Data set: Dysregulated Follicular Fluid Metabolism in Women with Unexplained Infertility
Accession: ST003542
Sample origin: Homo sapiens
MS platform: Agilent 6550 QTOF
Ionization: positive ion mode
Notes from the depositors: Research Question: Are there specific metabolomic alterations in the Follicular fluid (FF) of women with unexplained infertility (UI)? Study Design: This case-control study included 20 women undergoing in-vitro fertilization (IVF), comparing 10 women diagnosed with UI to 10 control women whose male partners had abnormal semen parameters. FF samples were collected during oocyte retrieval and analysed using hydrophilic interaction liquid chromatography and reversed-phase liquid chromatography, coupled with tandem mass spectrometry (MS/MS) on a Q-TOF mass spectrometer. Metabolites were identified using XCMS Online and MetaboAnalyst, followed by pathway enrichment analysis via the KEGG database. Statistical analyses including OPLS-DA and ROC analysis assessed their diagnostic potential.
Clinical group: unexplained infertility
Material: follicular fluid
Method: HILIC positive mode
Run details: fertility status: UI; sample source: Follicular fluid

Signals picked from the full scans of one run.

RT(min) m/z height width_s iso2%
13.20 309.0952 5.2e3 410 -
13.20 334.1084 4.6e3 421 -
13.20 510.2564 2.9e3 417 -
13.20 100.0386 2.0e3 44 -
13.20 429.1185 2.0e3 334 -
13.20 495.1457 1.7e3 53 -
13.20 567.2783 1.6e3 62 -
13.20 566.2990 1.3e3 62 -
13.20 233.0821 1.2e3 91 -
13.20 433.1527 1.1e3 18 -
13.20 142.0933 1.1e3 35 -
13.20 188.0335 1.1e3 30 -
13.20 590.3269 9.8e2 36 -
13.29 160.0498 7.3e3 246 -
13.29 339.0318 2.5e3 426 -
13.29 310.9736 2.5e3 36 -
13.29 332.8821 2.3e3 399 -
13.29 624.3344 1.5e3 351 -
13.29 138.0263 1.5e3 233 -
13.29 636.3349 1.4e3 338 -
13.29 227.1176 1.3e3 282 -
13.29 383.1958 1.3e3 67 -
13.29 497.3057 1.2e3 50 -
13.29 141.0641 1.0e3 44 -
13.35 354.8637 4.0e3 432 -
13.35 261.1409 3.7e3 50 -
13.35 522.2588 1.8e3 133 -
13.35 367.1992 1.8e3 44 -
13.35 384.2289 1.8e3 343 -
13.35 328.1720 1.6e3 211 -
13.35 427.2167 1.4e3 278 -
13.35 150.0283 1.4e3 132 -
13.35 424.9141 1.0e3 26 -
13.43 468.2454 7.8e3 410 -
13.43 330.1455 4.9e3 384 -
13.43 251.0738 4.7e3 441 -
13.43 496.2429 4.4e3 372 -
13.43 100.0797 3.5e3 285 -
13.43 205.0852 1.9e3 57 -
13.43 335.1086 1.7e3 72 -
